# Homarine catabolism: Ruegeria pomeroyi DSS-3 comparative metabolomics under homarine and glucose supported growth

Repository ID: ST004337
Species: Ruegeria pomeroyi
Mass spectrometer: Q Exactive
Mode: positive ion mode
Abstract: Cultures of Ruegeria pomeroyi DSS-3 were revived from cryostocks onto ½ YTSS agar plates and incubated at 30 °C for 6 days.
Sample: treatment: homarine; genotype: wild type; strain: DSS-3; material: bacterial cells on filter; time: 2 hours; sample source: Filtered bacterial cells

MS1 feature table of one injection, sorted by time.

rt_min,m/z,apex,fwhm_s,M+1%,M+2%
8.56,82.946,4.5e4,29,-,-
8.56,294.032,3.2e4,22,-,-
8.56,552.871,1.7e4,27,-,-
8.58,289.151,8.4e4,29,19,-
8.58,193.159,2.4e4,32,-,-
8.58,217.089,1.8e4,41,-,-
8.58,191.999,1.7e4,8,-,-
8.58,183.102,1.6e4,15,-,-
8.59,80.948,1.2e5,36,-,-
8.59,135.044,5.3e4,17,-,-
8.59,112.062,4.3e4,21,-,-
8.59,176.071,4.0e4,14,-,-
8.59,106.053,3.5e4,30,-,-
8.59,371.327,1.9e4,36,-,-
8.61,349.994,2.7e4,18,-,-
8.61,308.010,1.6e4,6,-,-
8.63,60.058,1.1e5,12,-,-
8.63,292.036,6.8e4,21,-,-
8.63,199.169,2.4e4,29,-,-
8.63,192.175,1.9e4,26,-,-
8.63,133.076,1.8e4,52,-,-
8.64,86.061,2.0e5,31,-,-
8.64,224.128,5.3e4,16,-,-
8.64,398.140,4.9e4,10,-,-
8.66,293.134,2.1e4,19,-,-
8.66,258.003,1.9e4,8,-,-
8.66,98.091,1.9e4,37,-,-
8.66,351.991,1.7e4,13,-,-
8.66,420.122,1.6e4,9,-,-
8.67,218.063,1.2e5,14,-,-
8.67,208.133,7.4e4,14,-,-
8.67,153.090,5.6e4,28,-,-
8.67,189.123,1.8e4,35,-,-
8.67,334.310,1.8e4,9,-,-
8.67,278.202,1.7e4,8,-,-
8.67,227.201,1.7e4,23,-,-
8.69,176.039,4.5e4,10,-,-
8.69,199.018,3.5e4,14,-,-
8.69,120.091,2.8e4,44,-,-
8.69,170.100,2.7e4,25,-,-
